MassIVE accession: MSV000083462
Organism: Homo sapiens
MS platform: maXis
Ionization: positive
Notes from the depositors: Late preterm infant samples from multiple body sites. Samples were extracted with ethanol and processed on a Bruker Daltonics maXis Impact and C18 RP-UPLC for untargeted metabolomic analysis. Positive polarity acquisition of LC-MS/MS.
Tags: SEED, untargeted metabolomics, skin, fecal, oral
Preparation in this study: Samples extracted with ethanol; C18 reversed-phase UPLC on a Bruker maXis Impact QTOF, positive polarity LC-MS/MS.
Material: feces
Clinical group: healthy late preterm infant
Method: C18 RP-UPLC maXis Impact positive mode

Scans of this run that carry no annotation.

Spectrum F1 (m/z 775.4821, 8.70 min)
Ion m/z,Int. [%]
125.0034,2.6
184.0757,30.8
185.0784,2.5
337.1111,2.8
337.2853,2.8
339.2902,2.5
365.1432,2.5
773.5350,2.2
773.6618,1.7
775.4821,100.0

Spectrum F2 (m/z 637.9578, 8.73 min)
Ion m/z,Int. [%]
115.0776,48.4
117.0916,16.9
325.2012,61.0
329.1987,16.5
337.1117,72.0
338.1123,25.3
387.2469,27.5
445.2802,17.6
634.4205,28.2
634.9513,16.5
635.4221,100.0
636.4373,49.4

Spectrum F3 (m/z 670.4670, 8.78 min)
Ion m/z,Int. [%]
117.0935,2.7
157.1053,1.6
175.1358,1.8
186.1285,1.6
233.1786,2.0
283.2655,1.7
311.2987,3.0
389.2568,2.3
447.2964,2.5
563.3821,1.2
621.4363,1.8
667.4559,1.3
667.5291,1.4
670.4683,100.0

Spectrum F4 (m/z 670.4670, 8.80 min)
Ion m/z,Int. [%]
117.0917,2.7
157.1074,1.3
175.1341,1.7
233.1804,1.1
283.2660,1.1
313.2021,1.2
337.1098,1.1
389.2605,2.5
447.3000,2.1
505.3456,1.7
563.3868,1.9
621.4324,1.1
667.5274,1.0
670.4677,100.0

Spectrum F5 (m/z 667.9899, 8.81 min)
Ion m/z,Int. [%]
117.0923,79.3
157.1066,22.6
175.1364,39.7
233.1784,26.6
311.2982,26.9
337.1094,25.1
365.1437,22.1
389.2578,50.1
447.2993,47.6
505.3359,28.7
563.3851,24.7
621.4297,22.6
665.4459,100.0
666.4603,41.5

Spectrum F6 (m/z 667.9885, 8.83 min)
Ion m/z,Int. [%]
117.0923,60.6
157.1063,32.1
175.1370,55.3
186.1293,27.9
233.1767,34.8
283.2700,36.5
311.3031,30.0
389.2592,41.8
447.3004,55.2
505.3418,52.9
563.3871,45.6
621.4277,30.9
665.4485,100.0
666.4517,37.0

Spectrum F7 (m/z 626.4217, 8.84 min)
Ion m/z,Int. [%]
477.0017,2.6
478.9998,3.8
540.0098,2.6
541.0168,9.1
559.0239,3.7
603.4155,2.5
622.0375,2.7
623.0415,100.0
624.0422,24.3
626.4221,34.2

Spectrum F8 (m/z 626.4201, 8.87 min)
Ion m/z,Int. [%]
477.0019,2.1
477.9947,2.5
478.9993,2.3
540.0096,2.8
541.0179,9.0
559.0317,3.4
622.0387,4.6
623.0416,100.0
624.0418,29.0
626.4221,13.2

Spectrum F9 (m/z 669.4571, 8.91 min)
Ion m/z,Int. [%]
115.0751,4.6
283.2633,2.7
311.2973,2.5
337.1086,3.0
365.1428,3.4
387.2426,2.2
445.2848,2.1
561.3652,1.9
631.1730,2.8
666.4207,2.6
666.4532,3.2
666.7651,3.0
667.4194,2.8
669.4578,100.0

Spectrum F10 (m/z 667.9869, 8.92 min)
Ion m/z,Int. [%]
115.0772,68.9
175.1349,24.2
283.2646,46.9
311.3002,29.1
337.1050,28.2
357.2659,22.7
365.1440,29.1
387.2374,23.4
445.2840,20.5
447.2997,20.5
631.1710,40.6
632.1716,24.5
665.4508,100.0
666.4465,42.2

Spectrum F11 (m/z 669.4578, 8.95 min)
Ion m/z,Int. [%]
115.0775,6.1
143.1118,3.5
283.2694,4.6
311.2988,9.3
365.1425,5.7
585.1679,3.1
631.1736,27.1
632.1809,13.7
633.1775,3.5
639.1942,3.7
666.4551,4.3
667.4305,4.2
667.5106,3.3
669.4586,100.0

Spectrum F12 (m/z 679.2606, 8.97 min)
Ion m/z,Int. [%]
117.0923,3.4
175.1359,2.2
337.1094,55.1
338.1122,10.7
365.1413,100.0
366.1438,21.7
367.1479,3.2
641.2021,2.1

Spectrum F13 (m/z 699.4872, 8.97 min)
Ion m/z,Int. [%]
99.0813,1.6
117.0921,5.3
157.1050,1.4
175.1352,1.4
186.1248,1.8
233.1790,2.3
313.2052,1.2
389.2542,1.5
447.2993,2.4
505.3413,1.6
563.3835,1.6
621.4249,1.7
679.4671,1.2
699.4873,100.0

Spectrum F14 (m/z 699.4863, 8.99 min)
Ion m/z,Int. [%]
117.0933,4.1
157.1058,1.7
175.1347,3.3
186.1278,1.7
233.1780,1.8
313.2060,1.5
331.2119,1.0
389.2561,2.2
447.2956,2.5
505.3406,2.3
563.3851,1.8
621.4282,2.0
679.4639,1.3
699.4874,100.0

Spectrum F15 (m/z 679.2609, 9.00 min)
Ion m/z,Int. [%]
87.0449,2.5
108.0872,3.5
115.0765,2.1
117.0924,4.4
157.1259,3.4
175.1358,4.4
337.1096,50.2
338.1130,11.1
365.1411,100.0
366.1459,20.0
367.1494,3.7

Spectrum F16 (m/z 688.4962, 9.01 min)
Ion m/z,Int. [%]
99.0812,22.0
115.0779,23.2
117.0926,100.0
157.1070,25.9
157.1237,22.5
175.1356,60.9
233.1775,33.4
313.2029,24.3
389.2559,61.0
447.2988,77.8
505.3421,38.5
563.3808,42.4
621.4257,33.0
679.4680,35.3

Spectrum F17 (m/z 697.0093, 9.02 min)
Ion m/z,Int. [%]
117.0924,100.0
157.1059,54.1
157.1246,29.2
175.1351,97.3
186.1263,55.5
233.1774,48.6
313.2040,31.5
331.2136,26.5
389.2554,55.6
447.2967,77.6
505.3436,78.9
563.3818,54.0
621.4283,49.6
679.4653,34.3

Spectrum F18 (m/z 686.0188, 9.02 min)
Ion m/z,Int. [%]
108.0872,17.7
115.0774,30.8
117.0922,100.0
157.1243,28.6
175.1363,61.0
233.1788,29.9
313.2020,17.3
331.2114,19.1
389.2576,51.7
447.2988,59.2
505.3409,48.5
563.3829,39.0
621.4265,40.7
679.4673,29.0

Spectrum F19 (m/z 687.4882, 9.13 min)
Ion m/z,Int. [%]
115.0764,50.0
117.0920,11.1
337.1117,14.3
387.2410,20.9
445.2796,14.6
447.3004,11.1
503.3300,8.8
505.3391,9.0
684.4634,100.0
684.9644,67.5
685.3265,35.5
685.4659,40.1
685.8257,43.6
685.9639,13.6

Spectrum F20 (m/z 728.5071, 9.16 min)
Ion m/z,Int. [%]
117.0932,3.4
157.1056,2.5
184.0768,5.0
233.1780,2.1
389.2572,3.6
447.2988,2.6
563.3847,2.2
724.9796,2.7
725.5093,11.1
725.8435,12.5
726.1768,8.3
726.5079,4.1
726.8416,2.3
728.5069,100.0

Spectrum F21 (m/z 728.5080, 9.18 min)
Ion m/z,Int. [%]
117.0925,2.3
157.1058,1.9
175.1354,2.3
184.0777,2.1
389.2561,3.4
447.2997,3.4
505.3419,3.2
563.3840,2.8
679.4728,2.6
725.5037,7.4
725.8442,7.0
726.1738,5.9
726.5147,3.4
728.5084,100.0

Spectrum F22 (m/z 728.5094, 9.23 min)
Ion m/z,Int. [%]
117.0928,3.6
157.1059,2.1
175.1347,3.0
331.2150,1.4
389.2560,2.7
447.2981,2.7
505.3432,3.8
563.3815,2.5
621.4272,2.3
679.4691,2.3
725.5052,3.9
725.8412,3.7
726.1745,2.8
728.5089,100.0

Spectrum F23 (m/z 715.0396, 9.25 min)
Ion m/z,Int. [%]
99.0814,28.1
115.0759,67.4
117.0919,100.0
157.1233,41.7
175.1351,95.8
233.1771,45.9
313.2022,32.2
331.2129,40.3
389.2572,77.9
447.2979,90.8
505.3401,72.3
563.3888,71.3
621.4279,50.1
679.4667,49.9

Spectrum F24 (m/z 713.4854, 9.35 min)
Ion m/z,Int. [%]
87.0470,4.8
108.0873,3.0
115.0779,4.4
117.0937,5.2
137.1085,2.9
157.1053,3.6
157.1268,3.0
175.1338,6.2
387.2379,3.6
505.3419,4.7
563.3856,4.1
679.4625,4.6
680.4697,2.9
713.4854,100.0

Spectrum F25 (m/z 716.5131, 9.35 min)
Ion m/z,Int. [%]
115.0756,3.8
117.0937,4.0
175.1350,4.6
337.1125,3.7
389.2570,4.1
438.2931,3.0
505.3404,3.2
577.5273,3.5
690.4838,5.0
690.9827,3.7
713.4835,100.0
713.9866,87.0
714.4883,42.4
714.9887,13.1

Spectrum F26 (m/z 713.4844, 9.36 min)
Ion m/z,Int. [%]
87.0459,7.2
108.0870,4.9
115.0766,4.9
117.0931,5.6
157.1241,4.1
175.1372,3.9
337.1080,2.6
389.2580,4.2
447.2964,3.5
505.3360,3.6
563.3794,3.2
679.4664,3.7
690.4854,3.6
713.4835,100.0

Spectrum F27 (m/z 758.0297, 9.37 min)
Ion m/z,Int. [%]
117.0921,5.3
157.1041,3.9
175.1351,2.5
184.0760,19.0
186.1261,3.4
331.2164,2.6
389.2565,4.6
447.3015,6.2
505.3448,3.8
563.3773,3.6
621.4276,3.2
679.4643,3.1
737.5158,3.3
758.0317,100.0

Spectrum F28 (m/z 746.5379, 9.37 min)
Ion m/z,Int. [%]
115.0773,28.3
117.0930,100.0
157.1053,28.5
157.1238,29.2
175.1345,61.0
184.0764,55.2
233.1783,31.6
313.2015,28.9
389.2559,61.6
447.3008,63.0
505.3402,57.3
563.3782,40.1
621.4244,34.4
679.4733,30.4

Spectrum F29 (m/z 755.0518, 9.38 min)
Ion m/z,Int. [%]
115.0753,32.8
117.0929,100.0
157.1057,64.5
175.1350,89.7
184.0743,43.1
186.1262,42.5
233.1797,57.7
389.2563,86.4
447.2974,70.6
505.3389,77.2
563.3781,51.1
621.4295,60.4
679.4659,47.9
737.5092,38.4

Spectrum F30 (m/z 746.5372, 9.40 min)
Ion m/z,Int. [%]
115.0757,35.5
117.0920,100.0
157.1055,42.0
157.1226,35.4
175.1353,73.8
184.0763,40.3
186.1268,41.7
233.1773,51.6
389.2542,62.6
447.2979,81.2
505.3398,66.4
563.3831,48.5
621.4293,42.5
679.4643,36.4
